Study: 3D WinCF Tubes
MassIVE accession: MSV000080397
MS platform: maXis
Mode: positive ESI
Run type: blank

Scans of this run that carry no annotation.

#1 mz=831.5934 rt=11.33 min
86.093 [13.5] | 137.098 [15.3] | 141.131 [12.6] | 159.075 [14.2]
169.047 [15.1] | 221.082 [19.9] | 264.277 [13.3] | 282.057 [13.5]
341.309 [15.6] | 355.069 [13.5] | 624.504 [13.3] | 645.484 [25.0]
646.498 [14.4] | 773.511 [27.8] | 778.219 [14.9] | 829.197 [14.4]
829.551 [15.8] | 831.597 [100.0]

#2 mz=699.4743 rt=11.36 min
123.117 [11.5] | 135.115 [14.4] | 147.000 [10.4] | 166.067 [12.9]
166.798 [10.0] | 184.073 [100.0] | 190.021 [12.3] | 213.219 [9.8]
244.939 [12.3] | 264.278 [13.2] | 266.311 [10.2] | 327.195 [10.9]
339.289 [18.6] | 561.288 [10.4] | 661.309 [11.1] | 662.608 [10.9]
695.621 [9.8] | 697.597 [12.1]

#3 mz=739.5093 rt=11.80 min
118.057 [14.5] | 119.081 [15.2] | 164.008 [100.0] | 165.016 [14.5]
184.071 [19.8] | 216.231 [14.9] | 361.273 [20.4] | 433.230 [23.1]
439.219 [21.5] | 551.507 [14.5] | 575.510 [18.9] | 576.509 [18.5]
597.484 [43.1] | 598.496 [21.3] | 601.521 [31.4] | 695.459 [17.4]
696.466 [36.7] | 736.553 [19.3]

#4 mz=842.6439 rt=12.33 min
87.042 [17.8] | 136.833 [18.3] | 145.095 [20.6] | 184.072 [26.7]
235.104 [26.1] | 279.087 [100.0] | 297.098 [43.9] | 297.139 [16.1]
302.025 [16.4] | 306.978 [16.1] | 329.034 [18.1] | 382.264 [17.2]
409.218 [38.9] | 772.606 [18.1] | 782.505 [20.0] | 788.504 [16.4]
840.584 [19.4] | 840.645 [38.1]

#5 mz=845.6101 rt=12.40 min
184.071 [6.5] | 205.084 [7.2] | 252.263 [7.4] | 280.085 [8.2]
281.101 [6.5] | 297.098 [19.2] | 299.109 [7.0] | 397.338 [7.2]
721.486 [9.3] | 730.515 [7.5] | 733.493 [10.1] | 780.555 [19.4]
781.529 [8.8] | 785.592 [17.0] | 790.529 [6.4] | 842.652 [16.6]
843.651 [16.6] | 845.614 [100.0]

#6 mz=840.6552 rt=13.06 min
68.088 [10.3] | 173.058 [10.0] | 184.072 [19.2] | 199.124 [9.6]
233.081 [10.0] | 246.996 [9.3] | 247.149 [14.2] | 251.093 [10.0]
279.086 [70.9] | 279.132 [10.8] | 280.086 [10.6] | 297.097 [100.0]
298.101 [34.1] | 337.164 [9.2] | 409.225 [16.6] | 626.526 [11.3]
651.484 [18.9] | 723.484 [11.3]

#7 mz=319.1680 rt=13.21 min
107.057 [13.5] | 136.110 [7.3] | 160.054 [11.2] | 173.014 [8.1]
198.889 [8.0] | 203.088 [7.8] | 212.109 [14.8] | 213.051 [7.4]
213.114 [51.0] | 214.013 [7.4] | 215.095 [12.3] | 236.107 [12.6]
237.113 [16.7] | 263.119 [7.8] | 277.127 [9.8] | 278.139 [15.1]
279.138 [9.2] | 319.167 [100.0]
